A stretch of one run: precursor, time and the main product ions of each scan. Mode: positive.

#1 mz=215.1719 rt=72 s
(97.9937, 18.01) (106.9989, 27.37) (108.9939, 6.20) (116.0029, 14.98) (125.0111, 3.63) (137.0007, 100.00)
(138.0003, 9.37) (138.9997, 8.18) (140.0110, 3.69) (146.0059, 83.89) (147.0048, 16.10) (176.0081, 32.79)
(178.0052, 3.96) (179.0045, 3.76)

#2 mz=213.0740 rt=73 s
(72.9559, 4.82) (97.9934, 22.22) (106.9978, 21.42) (116.0031, 6.87) (133.1076, 3.73) (134.9783, 5.12)
(135.0539, 6.58) (137.0004, 100.00) (137.9994, 12.57) (146.0059, 84.13) (148.0051, 3.44) (153.0611, 3.88)
(176.0077, 32.30) (177.0057, 6.07)

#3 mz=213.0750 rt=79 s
(97.9948, 18.96) (106.9980, 28.12) (116.0036, 17.31) (116.9597, 5.95) (134.9750, 5.40) (135.0516, 16.65)
(136.9694, 5.73) (137.0000, 100.00) (146.0043, 48.95) (147.0056, 5.51) (176.0082, 22.05) (177.0074, 13.01)
(181.1275, 5.95) (197.1162, 5.73)

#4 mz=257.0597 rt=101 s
(101.0620, 7.99) (101.9475, 11.52) (116.0898, 9.68) (134.9559, 31.49) (166.9445, 9.37) (176.9533, 9.99)
(178.9453, 100.00) (179.9622, 30.10) (180.9403, 11.21) (183.9964, 8.45) (196.9586, 25.66) (228.1280, 8.29)
(236.9408, 8.76) (246.0115, 8.29)

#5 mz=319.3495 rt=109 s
(103.0923, 6.52) (147.9490, 8.04) (160.1297, 5.96) (162.9727, 100.00) (163.9728, 7.21) (164.9717, 11.24)
(174.0920, 7.49) (180.9830, 27.61) (198.9921, 8.87) (209.1278, 6.38) (210.9071, 7.90) (240.9853, 59.91)
(241.9865, 9.99) (242.9850, 6.66)

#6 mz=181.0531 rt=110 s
(101.0021, 100.00) (102.0052, 12.15) (102.9959, 23.52) (105.9772, 22.12) (114.9860, 38.79) (123.9939, 8.72)
(140.0084, 11.84) (141.9556, 23.52) (143.9864, 9.34) (144.9870, 32.25) (147.9999, 9.03) (150.9461, 9.97)
(159.9720, 11.99) (162.9721, 20.09)

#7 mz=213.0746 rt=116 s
(90.9918, 7.69) (97.9913, 22.34) (106.9974, 9.02) (116.0055, 19.97) (119.0803, 7.54) (134.9828, 9.17)
(137.0004, 73.24) (137.0412, 7.69) (146.0054, 100.00) (147.0042, 18.20) (155.0145, 8.73) (159.0164, 9.02)
(176.0082, 23.67) (177.9360, 9.17)

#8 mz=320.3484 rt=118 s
(162.9721, 100.00) (163.9701, 8.98) (164.9655, 7.64) (180.9818, 25.29) (191.0646, 5.84) (213.0368, 5.54)
(223.0949, 7.04) (240.9849, 24.55) (241.2128, 7.48) (241.9877, 9.88) (258.9922, 12.13) (290.0177, 6.59)
(311.0154, 8.39) (315.0888, 6.14)

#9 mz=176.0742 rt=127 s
(90.9843, 8.19) (97.9932, 76.42) (100.0753, 8.04) (101.0026, 45.83) (106.9988, 100.00) (107.9950, 13.79)
(116.0033, 47.56) (117.0004, 14.66) (120.0029, 8.33) (137.0000, 46.26) (137.9997, 14.51) (146.0050, 50.59)
(147.0037, 13.50) (158.1275, 9.63)

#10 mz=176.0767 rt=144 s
(90.9825, 9.90) (97.9935, 85.64) (101.0005, 20.20) (106.9991, 48.29) (107.9964, 28.69) (116.0028, 39.18)
(116.9943, 9.70) (136.9344, 9.70) (137.0001, 100.00) (137.0462, 10.10) (137.9950, 12.52) (139.0016, 13.33)
(140.0112, 12.12) (146.0060, 39.79)

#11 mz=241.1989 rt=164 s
(139.1078, 9.31) (157.9888, 8.20) (162.1047, 10.10) (162.9736, 100.00) (180.9826, 36.74) (181.9635, 9.47)
(181.9938, 9.47) (187.1428, 8.99) (188.0531, 9.47) (193.0799, 9.15) (195.0620, 9.31) (203.0545, 10.10)
(223.0936, 19.24) (233.0098, 8.36)

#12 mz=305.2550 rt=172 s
(139.0379, 46.06) (186.0501, 46.06) (195.0918, 79.42) (208.1130, 47.65) (213.0274, 50.79) (215.1033, 73.83)
(225.0777, 65.09) (225.1111, 88.95) (227.0872, 77.04) (230.9600, 58.74) (245.1234, 48.45) (259.1334, 61.91)
(303.0872, 100.00) (303.1135, 70.65)

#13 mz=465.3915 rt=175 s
(107.0820, 44.62) (217.0779, 39.45) (253.1048, 36.64) (334.1340, 38.50) (337.2570, 49.75) (363.1423, 42.72)
(364.1550, 38.05) (387.1328, 39.91) (389.1620, 47.43) (412.2847, 50.25) (413.2885, 46.03) (421.1952, 61.04)
(430.2904, 100.00) (463.1991, 53.06)

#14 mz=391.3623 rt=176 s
(148.0869, 61.80) (153.0213, 77.46) (189.0952, 61.80) (195.0982, 74.51) (197.0152, 79.45) (205.1327, 74.51)
(221.1131, 100.00) (267.0995, 63.74) (282.1115, 60.80) (290.1425, 91.17) (327.1544, 65.69) (373.2078, 68.63)
(389.1203, 78.46) (389.1917, 93.17)

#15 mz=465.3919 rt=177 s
(193.0827, 35.18) (213.1642, 40.40) (219.0971, 35.18) (236.1033, 30.40) (239.0885, 35.61) (289.1360, 29.60)
(291.1221, 35.61) (412.2841, 100.00) (419.1692, 29.60) (430.2953, 100.00) (431.2068, 34.40) (447.1959, 44.39)
(448.3010, 40.40) (463.1907, 66.81)

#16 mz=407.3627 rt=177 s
(119.0823, 49.29) (129.0656, 46.42) (131.0627, 45.71) (134.9779, 52.84) (149.0548, 53.58) (215.1404, 49.29)
(223.1328, 58.54) (247.0928, 74.29) (303.1552, 49.29) (351.1091, 65.71) (375.2178, 60.71) (389.1922, 48.58)
(391.2230, 48.58) (405.1898, 100.00)

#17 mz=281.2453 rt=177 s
(141.0689, 9.32) (145.1032, 8.86) (149.0561, 18.98) (162.9725, 13.29) (177.0899, 16.25) (178.1210, 9.55)
(205.1302, 100.00) (206.1329, 20.00) (211.0929, 16.03) (219.1008, 12.50) (247.1310, 9.66) (263.1292, 17.16)
(265.1428, 16.03) (279.1202, 18.98)

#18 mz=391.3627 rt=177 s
(123.0142, 48.38) (167.0726, 82.24) (179.0652, 62.06) (194.0962, 50.79) (199.0875, 50.00) (203.1045, 56.47)
(270.1294, 49.18) (317.0198, 55.65) (327.0933, 53.21) (327.1497, 76.59) (389.1252, 100.00) (389.1400, 56.47)
(389.1942, 59.65) (389.2430, 94.35)

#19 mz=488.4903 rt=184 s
(175.1146, 87.82) (233.0797, 69.53) (235.0925, 87.82) (263.1304, 90.22) (267.1124, 69.53) (281.1363, 100.00)
(282.1081, 78.04) (314.1385, 75.58) (371.1830, 65.87) (375.2155, 73.19) (409.1915, 85.36) (409.2218, 69.53)
(413.2625, 67.07) (470.2979, 84.16)

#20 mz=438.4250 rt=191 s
(138.0669, 41.79) (147.0782, 47.27) (205.0945, 43.18) (207.0614, 60.31) (207.0965, 50.00) (219.0635, 50.69)
(303.1172, 54.12) (311.1381, 43.85) (359.1737, 54.81) (363.1391, 41.79) (390.1833, 56.20) (419.2256, 63.04)
(435.2300, 45.91) (436.2353, 100.00)

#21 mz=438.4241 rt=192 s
(129.0452, 54.72) (153.0496, 65.82) (221.1173, 63.24) (251.1243, 71.80) (266.1002, 57.27) (275.1221, 69.22)
(277.1006, 100.00) (307.1676, 58.12) (308.1488, 69.22) (319.1413, 60.70) (419.2379, 72.66) (423.2003, 57.27)
(435.2292, 61.56) (436.2328, 88.04)

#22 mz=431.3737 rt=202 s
(139.0727, 56.63) (219.0973, 60.84) (233.1127, 62.65) (260.1315, 42.17) (261.1172, 75.34) (285.1169, 49.42)
(301.1416, 49.42) (303.1594, 44.60) (347.1471, 100.00) (377.2392, 40.97) (386.1583, 44.60) (387.1773, 77.15)
(389.1754, 65.66) (429.1877, 71.07)

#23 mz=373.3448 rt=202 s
(145.1019, 41.78) (155.0836, 39.41) (157.0992, 77.70) (159.0779, 33.54) (163.0728, 37.07) (174.8805, 38.85)
(175.0738, 40.00) (191.1164, 36.48) (193.0580, 34.70) (199.7703, 35.30) (261.1814, 46.48) (294.1627, 38.26)
(295.0838, 100.00) (357.1928, 53.55)

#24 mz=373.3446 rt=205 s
(143.0869, 76.71) (147.0807, 74.78) (168.0860, 57.30) (173.1008, 93.23) (189.0944, 100.00) (193.0773, 74.78)
(221.1456, 60.22) (231.1404, 81.55) (280.1497, 61.18) (311.1685, 76.71) (329.1717, 100.00) (330.1811, 58.26)
(357.2072, 72.86) (371.1807, 68.94)

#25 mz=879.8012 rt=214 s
(262.1128, 12.71) (333.1350, 12.15) (363.1405, 18.79) (417.2238, 15.20) (435.2327, 12.84) (436.2249, 12.02)
(449.2148, 33.57) (450.2187, 22.92) (451.2283, 100.00) (452.2266, 37.99) (453.2378, 14.92) (453.2810, 22.09)
(467.2951, 16.43) (483.2092, 16.16)

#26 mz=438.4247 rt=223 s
(240.0981, 42.36) (251.1203, 48.02) (291.1180, 41.24) (303.1255, 36.16) (309.1201, 36.16) (309.1430, 39.55)
(343.1937, 35.60) (349.1613, 91.55) (403.2235, 41.82) (419.1938, 40.70) (419.2360, 100.00) (420.2382, 35.02)
(435.2361, 54.81) (436.2314, 71.20)

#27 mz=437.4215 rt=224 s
(206.0870, 23.74) (235.1295, 26.35) (273.1440, 22.09) (279.1161, 24.07) (291.1175, 21.44) (309.1306, 20.96)
(347.1443, 35.85) (349.1605, 58.12) (350.1645, 21.28) (403.2035, 25.05) (417.2235, 20.30) (418.2294, 21.11)
(419.2399, 25.54) (435.2329, 100.00)

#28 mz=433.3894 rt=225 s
(167.0635, 31.75) (232.1062, 28.97) (233.1092, 25.08) (271.1270, 22.57) (273.1457, 29.54) (299.1208, 44.30)
(300.1245, 28.97) (301.1396, 25.35) (347.1464, 34.84) (349.1580, 47.09) (385.1612, 59.89) (399.2037, 22.84)
(418.2305, 25.35) (431.1999, 100.00)

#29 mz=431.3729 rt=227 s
(123.0805, 55.30) (233.1169, 60.98) (245.0974, 56.00) (273.1061, 54.59) (277.0777, 51.77) (296.1595, 75.85)
(301.1365, 63.10) (317.1387, 75.85) (347.1499, 55.30) (385.1619, 100.00) (386.1609, 77.97) (387.1759, 63.10)
(399.2166, 51.77) (417.2276, 57.42)

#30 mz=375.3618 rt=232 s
(181.0787, 20.77) (191.1037, 24.79) (231.1353, 20.42) (233.1186, 22.51) (267.1754, 20.77) (271.1657, 19.90)
(287.1245, 28.44) (295.1657, 30.19) (313.1808, 43.46) (331.1912, 23.04) (331.2242, 19.02) (359.2204, 29.15)
(360.2223, 20.77) (373.2007, 100.00)

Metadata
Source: Cyanobacteria
Acquired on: maXis
Study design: A library of chromatographic fractions from cyanobacteria collections was profiled by LC-MS/MS for molecular networking and natural product discovery. Runs are plate-well fractions plus DMSO and solvent blanks; no treatment comparison is designed.
Preparation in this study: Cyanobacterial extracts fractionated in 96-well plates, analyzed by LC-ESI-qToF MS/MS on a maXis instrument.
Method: LC-ESI-qToF MS/MS, maXis
Dataset: Cyanobacteria
